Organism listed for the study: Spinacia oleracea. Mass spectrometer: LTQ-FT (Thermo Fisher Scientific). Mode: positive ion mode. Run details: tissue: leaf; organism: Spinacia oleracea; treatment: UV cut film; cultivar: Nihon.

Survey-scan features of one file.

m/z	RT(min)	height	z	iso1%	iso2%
309.998	0.84	9.0e3	1	17	33
309.998	1.42	8.5e3	1	13	-
309.998	1.77	8.0e3	-	-	-
1360.766	1.85	1.5e4	2	144	-
308.001	1.85	1.4e4	-	-	-
829.389	1.85	1.2e4	2	58	-
691.035	1.85	7.7e3	-	-	-
810.889	3.11	1.2e4	1	12	-
309.998	3.11	1.1e4	1	11	-
308.001	3.30	1.1e4	1	11	-
1360.767	3.30	1.0e4	1	117	27
308.001	4.42	1.1e4	1	14	-
309.998	4.83	8.4e3	-	-	-
235.181	6.17	2.3e4	-	-	-
691.071	6.22	1.8e4	-	-	-
1105.697	6.22	1.2e4	-	-	-
394.902	6.22	1.2e4	-	-	-
460.721	6.22	1.1e4	-	-	-
425.279	6.22	1.0e4	-	-	-
368.576	6.22	8.9e3	-	-	-
343.124	6.29	1.7e4	-	-	-
614.301	6.29	1.0e4	-	-	-
552.872	6.29	8.5e3	-	-	-
691.094	6.32	1.4e4	-	-	-
490.177	6.35	2.9e4	1	13	-
652.230	6.35	8.7e3	-	-	-
204.087	6.35	8.3e3	-	-	-
723.197	6.38	2.8e4	-	-	-
376.038	6.38	2.2e4	-	-	-
649.220	6.38	2.2e4	-	-	-
487.166	6.38	1.9e4	-	-	-
361.134	6.38	1.7e4	-	-	-
543.133	6.38	1.4e4	-	-	-
552.843	6.38	1.4e4	-	-	-
342.140	6.38	1.3e4	-	-	-
219.027	6.38	1.1e4	-	-	-
360.150	6.38	8.0e3	-	-	-
378.035	6.41	2.2e4	1	16	35
1101.699	6.44	1.7e4	1	67	-
564.214	6.47	2.7e4	-	-	-
425.289	6.47	2.4e4	-	-	-
223.477	6.53	1.8e4	-	-	-
223.475	6.53	1.7e4	-	-	-
235.161	6.53	1.7e4	-	-	-
359.749	6.56	2.7e4	-	-	-
353.241	6.56	2.2e4	-	-	-
325.207	6.56	1.7e4	-	-	-
327.721	6.56	1.4e4	-	-	-
325.202	6.59	2.6e4	-	-	-
691.022	6.59	2.3e4	-	-	-
327.730	6.59	2.1e4	-	-	-
327.727	6.59	1.8e4	-	-	-
290.975	6.59	1.5e4	-	-	-
273.121	6.61	2.1e4	-	-	-
417.161	6.64	2.5e4	-	-	-
614.293	6.67	2.4e4	-	-	-
315.129	6.70	2.4e4	-	-	-
323.074	6.76	1.4e4	-	-	-
394.898	6.78	2.6e4	-	-	-
368.574	6.78	2.4e4	-	-	-
460.720	6.78	2.4e4	-	-	-
235.180	6.78	1.7e4	-	-	-
269.803	6.78	1.1e4	-	-	-
327.742	6.78	8.8e3	-	-	-
368.562	6.81	3.0e4	-	-	-
116.070	6.81	1.8e4	-	-	-
157.097	6.81	1.8e4	-	-	-
364.270	6.81	1.7e4	-	-	-
502.565	6.81	1.7e4	-	-	-
116.071	6.81	1.5e4	-	-	-
539.550	6.81	1.5e4	-	-	-
691.011	6.81	1.4e4	-	-	-
359.757	6.81	1.3e4	-	-	-
327.735	6.81	1.2e4	-	-	-
269.794	6.81	1.2e4	-	-	-
215.333	6.81	1.1e4	-	-	-
394.869	6.81	1.0e4	-	-	-
368.556	6.81	1.0e4	-	-	-
325.204	6.81	9.9e3	-	-	-
157.097	6.83	2.5e4	-	-	-
232.137	6.83	1.9e4	-	-	-
359.745	6.83	1.5e4	-	-	-
325.213	6.83	1.2e4	-	-	-
691.071	6.86	3.0e4	-	-	-
502.601	6.86	2.2e4	-	-	-
460.715	6.86	2.1e4	-	-	-
1407.430	6.86	1.8e4	1	88	-
325.217	6.86	7.6e3	-	-	-
1198.417	6.92	2.0e4	2	111	-
361.134	6.92	9.8e3	-	-	-
811.273	6.95	1.9e4	-	-	-
1369.978	6.95	1.2e4	-	-	-
384.150	6.95	8.1e3	-	-	-
222.097	6.95	7.6e3	-	-	-
204.086	6.95	7.6e3	-	-	-
307.102	6.95	7.4e3	-	-	-
523.188	6.98	2.9e4	-	-	-
204.087	6.98	1.2e4	-	-	-
342.140	6.98	1.1e4	-	-	-
249.206	6.98	8.6e3	-	-	-
363.069	7.01	1.3e4	-	-	-
525.122	7.01	1.1e4	-	-	-
1288.448	7.01	9.2e3	2	78	-
1279.442	7.01	8.3e3	2	113	-
705.186	7.05	2.3e4	1	21	-
684.257	7.05	1.0e4	-	-	-
1386.503	7.05	9.1e3	-	-	-
867.239	7.05	7.8e3	-	-	-
614.300	7.08	2.4e4	-	-	-
552.871	7.08	2.1e4	-	-	-
1227.368	7.08	2.0e4	1	51	-
1047.305	7.08	1.9e4	-	-	-
502.611	7.08	1.8e4	-	-	-
425.287	7.08	1.7e4	-	-	-
1351.466	7.08	1.6e4	-	-	-
829.283	7.08	1.5e4	-	-	-
1108.384	7.08	1.3e4	2	79	-
1189.914	7.08	8.5e3	-	-	-
864.321	7.11	2.9e4	1	28	-
1044.385	7.11	2.2e4	1	43	-
1105.690	7.11	1.5e4	-	-	-
1206.437	7.11	1.5e4	-	-	-
921.416	7.11	1.4e4	-	-	-
1009.348	7.11	1.4e4	1	81	-
225.061	7.11	8.0e3	-	-	-
1097.713	7.11	7.5e3	-	-	-
666.177	7.14	2.1e4	-	-	-
242.087	7.14	1.0e4	-	-	-
783.218	7.14	7.6e3	-	-	-
839.235	7.17	2.9e4	-	-	-
552.831	7.17	1.1e4	-	-	-
493.118	7.17	1.1e4	-	-	-
495.115	7.17	9.4e3	-	-	-
981.477	7.17	7.5e3	2	89	-
614.265	7.20	2.1e4	-	-	-
691.046	7.20	2.1e4	-	-	-
552.840	7.20	1.8e4	-	-	-
502.582	7.20	1.4e4	-	-	-
1048.309	7.20	9.4e3	-	-	-
295.103	7.20	7.7e3	-	-	-
346.161	7.23	2.2e4	-	-	-
425.266	7.23	1.2e4	-	-	-
1140.659	7.23	9.8e3	-	-	-
339.093	7.28	2.9e4	-	-	-
691.077	7.28	2.6e4	-	-	-
614.301	7.28	2.5e4	-	-	-
614.293	7.28	2.5e4	-	-	-
552.866	7.28	2.1e4	-	-	-
460.724	7.28	1.8e4	-	-	-
394.909	7.28	1.7e4	-	-	-
335.074	7.28	1.7e4	-	-	-
502.610	7.28	1.6e4	-	-	-
324.059	7.28	1.5e4	-	-	-
683.144	7.28	1.2e4	-	-	-
502.604	7.31	1.5e4	-	-	-
425.277	7.31	1.5e4	-	-	-
428.037	7.31	1.2e4	-	-	-
425.290	7.31	1.2e4	-	-	-
425.271	7.31	8.7e3	-	-	-
614.314	7.34	2.8e4	-	-	-
789.824	7.34	2.5e4	-	-	-
552.884	7.34	2.2e4	-	-	-
552.872	7.34	1.9e4	-	-	-
414.197	7.34	1.4e4	-	-	-
614.329	7.34	8.2e3	-	-	-
614.282	7.37	2.1e4	-	-	-
691.064	7.37	2.0e4	-	-	-
425.280	7.37	1.5e4	-	-	-
502.598	7.37	1.5e4	-	-	-
368.576	7.37	1.1e4	-	-	-
159.113	7.37	9.4e3	-	-	-
789.797	7.40	1.9e4	-	-	-
921.422	7.40	1.6e4	-	-	-
1218.776	7.40	1.4e4	-	-	-
802.319	7.40	1.4e4	-	-	-
366.285	7.40	1.3e4	-	-	-
159.112	7.40	9.8e3	-	-	-
350.117	7.40	9.6e3	-	-	-
723.196	7.46	2.9e4	-	-	-
394.889	7.46	1.1e4	-	-	-
425.265	7.46	9.8e3	-	-	-
552.840	7.46	8.9e3	-	-	-
1103.705	7.52	1.1e4	-	-	-
309.998	7.52	7.9e3	-	-	-
307.084	7.55	2.7e4	-	-	-
649.200	7.55	7.4e3	2	57	-
1139.655	7.58	1.9e4	-	-	-
921.400	7.58	1.1e4	-	-	-
278.572	7.58	9.9e3	-	-	-
249.206	7.58	9.5e3	-	-	-
981.475	7.58	9.2e3	2	118	-
478.142	7.61	1.8e4	-	-	-
350.117	7.61	1.6e4	-	-	-
540.947	7.61	1.3e4	-	-	-
278.573	7.67	8.8e3	-	-	-
502.608	7.70	8.6e3	-	-	-
308.001	7.76	8.3e3	-	-	-
249.206	7.79	1.1e4	-	-	-
613.160	7.79	1.1e4	-	-	-
460.727	7.79	8.4e3	-	-	-
1382.122	7.79	7.4e3	-	-	-
691.082	7.82	1.6e4	-	-	-
394.910	7.82	9.0e3	-	-	-
921.437	7.82	8.3e3	-	-	-
691.049	7.85	1.1e4	-	-	-
789.765	7.85	1.0e4	-	-	-
1105.656	7.85	7.3e3	-	-	-
394.904	7.88	8.3e3	-	-	-
377.042	7.91	1.6e4	-	-	-
611.288	7.91	1.4e4	-	-	-
614.302	7.91	1.4e4	-	-	-
1140.659	7.91	1.3e4	-	-	-
263.016	7.91	1.1e4	-	-	-
552.871	7.91	1.1e4	-	-	-
789.812	7.91	1.0e4	-	-	-
278.573	7.91	8.3e3	-	-	-
502.611	7.94	7.8e3	-	-	-
350.117	8.00	1.5e4	-	-	-
614.284	8.00	1.2e4	-	-	-
552.859	8.00	1.1e4	-	-	-
502.599	8.00	8.1e3	-	-	-
460.717	8.00	7.4e3	-	-	-
308.091	8.06	1.4e4	-	-	-
502.617	8.09	8.4e3	-	-	-
614.310	8.12	1.3e4	-	-	-
691.096	8.12	1.2e4	-	-	-
1105.718	8.12	8.7e3	-	-	-
460.734	8.12	7.5e3	-	-	-
249.206	8.16	9.2e3	-	-	-
263.017	8.25	8.9e3	-	-	-
614.287	8.34	1.1e4	-	-	-
552.859	8.34	1.0e4	-	-	-
502.600	8.34	7.9e3	-	-	-
236.184	8.37	9.1e3	-	-	-
307.083	8.41	1.3e4	-	-	-
614.274	8.47	1.3e4	-	-	-
691.072	8.47	1.2e4	-	-	-
552.848	8.50	1.1e4	-	-	-
394.894	8.50	9.4e3	-	-	-
1105.664	8.50	8.2e3	-	-	-
502.589	8.50	7.9e3	-	-	-
425.270	8.50	7.6e3	-	-	-
921.395	8.50	7.5e3	-	-	-
540.947	8.53	1.5e4	-	-	-
614.320	8.56	9.7e3	-	-	-
691.109	8.56	9.0e3	-	-	-
552.889	8.56	8.2e3	-	-	-
249.206	8.59	8.2e3	-	-	-
552.866	8.65	1.0e4	-	-	-
1382.107	8.65	7.6e3	-	-	-
425.285	8.65	7.6e3	-	-	-
307.083	8.68	1.4e4	-	-	-
614.296	8.68	1.3e4	-	-	-
691.078	8.68	1.3e4	-	-	-
789.796	8.75	1.0e4	-	-	-
394.905	8.75	7.6e3	-	-	-
614.276	8.81	9.0e3	-	-	-
552.848	8.81	8.5e3	-	-	-
614.287	8.84	1.1e4	-	-	-
394.901	8.84	7.4e3	-	-	-
811.920	8.87	2.0e4	-	-	-
691.057	8.90	1.0e4	-	-	-
552.856	8.90	8.6e3	-	-	-
789.781	8.90	8.1e3	-	-	-
552.864	8.96	9.3e3	-	-	-
691.079	8.99	1.2e4	-	-	-
236.184	8.99	8.7e3	-	-	-
691.087	9.09	1.5e4	-	-	-
614.301	9.09	1.4e4	-	-	-
552.873	9.09	1.3e4	-	-	-
789.808	9.09	1.2e4	-	-	-
394.909	9.09	1.0e4	-	-	-
502.613	9.09	9.6e3	-	-	-
460.729	9.09	9.1e3	-	-	-
425.289	9.09	9.0e3	-	-	-
921.437	9.09	8.7e3	-	-	-
1105.718	9.09	8.0e3	-	-	-
394.914	9.12	9.9e3	-	-	-
810.388	9.12	9.1e3	-	-	-
614.281	9.17	1.1e4	-	-	-
307.585	9.20	8.6e3	-	-	-
789.789	9.20	8.4e3	-	-	-
691.066	9.24	1.1e4	-	-	-
691.103	9.27	8.7e3	-	-	-
789.824	9.27	8.6e3	-	-	-
614.314	9.27	8.0e3	-	-	-
614.302	9.33	1.1e4	-	-	-
789.805	9.33	8.7e3	-	-	-
540.947	9.36	1.7e4	-	-	-
249.206	9.36	7.6e3	-	-	-
552.846	9.39	8.6e3	-	-	-
810.889	9.39	7.8e3	-	-	-
789.770	9.48	1.0e4	-	-	-
691.042	9.48	8.6e3	-	-	-
350.117	9.51	1.7e4	-	-	-
614.268	9.51	9.8e3	-	-	-
307.585	9.51	9.4e3	-	-	-
551.353	9.55	9.4e3	-	-	-
278.573	9.58	1.3e4	-	-	-
614.301	9.64	9.4e3	-	-	-
552.865	9.67	1.0e4	-	-	-
789.807	9.67	9.0e3	-	-	-
394.909	9.67	7.5e3	-	-	-
552.872	9.70	8.0e3	-	-	-
409.097	9.70	7.5e3	-	-	-
551.854	9.80	7.5e3	-	-	-
614.294	9.83	1.2e4	-	-	-
789.796	9.83	9.6e3	-	-	-
691.050	9.89	8.6e3	-	-	-
198.076	9.98	9.8e3	-	-	-
198.076	10.01	1.4e4	-	-	-
691.079	10.01	1.2e4	-	-	-
921.428	10.01	7.4e3	-	-	-
1105.707	10.01	7.3e3	-	-	-
307.585	10.04	9.7e3	-	-	-
350.117	10.07	1.4e4	-	-	-
614.277	10.14	1.1e4	-	-	-
691.056	10.14	1.1e4	-	-	-
552.858	10.14	1.0e4	-	-	-
789.777	10.14	9.8e3	-	-	-
307.585	10.14	9.0e3	-	-	-
278.573	10.14	7.9e3	2	29	-
403.097	10.20	9.3e3	-	-	-
614.269	10.29	8.7e3	-	-	-
614.297	10.36	1.0e4	-	-	-
249.206	10.40	8.5e3	-	-	-
1118.724	10.43	1.2e4	-	-	-
502.600	10.43	7.7e3	-	-	-
1382.080	10.46	8.9e3	-	-	-
540.098	10.49	1.8e4	-	-	-
342.086	10.49	1.6e4	-	-	-
614.287	10.49	1.1e4	-	-	-
691.078	10.49	1.1e4	-	-	-
394.897	10.49	8.8e3	-	-	-
906.431	10.52	1.9e4	-	-	-
252.054	10.52	7.8e3	-	-	-
230.990	10.54	2.1e4	-	-	-
691.064	10.54	1.6e4	-	-	-
552.853	10.54	1.2e4	-	-	-
425.273	10.54	9.0e3	-	-	-
1105.675	10.54	8.2e3	-	-	-
460.715	10.54	8.1e3	-	-	-
251.070	10.54	7.4e3	-	-	-
691.034	10.57	1.9e4	-	-	-
789.748	10.57	1.5e4	-	-	-
552.832	10.57	1.4e4	-	-	-
1105.634	10.57	1.1e4	-	-	-
252.054	10.57	1.1e4	-	-	-
502.573	10.57	1.1e4	-	-	-
425.257	10.57	1.0e4	-	-	-
394.882	10.57	9.9e3	-	-	-
460.695	10.57	9.9e3	-	-	-
350.117	10.57	8.6e3	-	-	-
524.590	10.60	2.5e4	-	-	-
631.009	10.60	1.1e4	-	-	-
210.061	10.63	2.4e4	-	-	-
620.603	10.63	1.9e4	2	50	-
234.061	10.63	1.7e4	-	-	-
193.034	10.63	1.5e4	-	-	-
394.891	10.63	1.2e4	-	-	-
403.599	10.63	1.0e4	-	-	-
716.617	10.63	9.4e3	-	-	-
769.116	10.65	2.3e4	1	30	-
402.088	10.65	2.2e4	-	-	-
614.269	10.65	1.6e4	-	-	-
691.049	10.65	1.5e4	-	-	-
577.089	10.65	1.4e4	-	-	-
552.842	10.65	1.4e4	-	-	-
789.768	10.65	1.2e4	-	-	-
786.144	10.65	1.1e4	-	-	-
425.267	10.65	1.0e4	-	-	-
460.706	10.65	1.0e4	-	-	-
502.590	10.65	1.0e4	-	-	-
921.391	10.65	8.9e3	-	-	-
210.061	10.68	1.7e4	-	-	-
307.585	10.71	1.3e4	-	-	-
236.184	10.71	8.5e3	-	-	-
614.253	10.71	7.4e3	-	-	-
614.279	10.74	1.6e4	-	-	-
438.981	10.74	1.5e4	-	-	-
801.309	10.74	1.3e4	-	-	-
502.594	10.74	1.1e4	-	-	-
425.275	10.74	1.1e4	-	-	-
394.900	10.74	1.0e4	-	-	-
350.117	10.78	8.8e3	-	-	-
542.145	10.81	1.8e4	-	-	-
1382.106	10.81	8.7e3	-	-	-
394.904	10.81	8.7e3	-	-	-
921.413	10.84	8.8e3	-	-	-
307.585	10.87	2.0e4	-	-	-
614.289	10.87	1.2e4	-	-	-
552.862	10.90	1.1e4	-	-	-
502.603	10.90	8.1e3	-	-	-
404.095	10.90	7.6e3	-	-	-
691.042	10.94	1.5e4	-	-	-
614.264	10.94	1.5e4	-	-	-
234.061	10.94	1.3e4	-	-	-
552.837	10.94	1.3e4	-	-	-
789.764	10.94	1.2e4	-	-	-
502.581	10.94	8.9e3	-	-	-
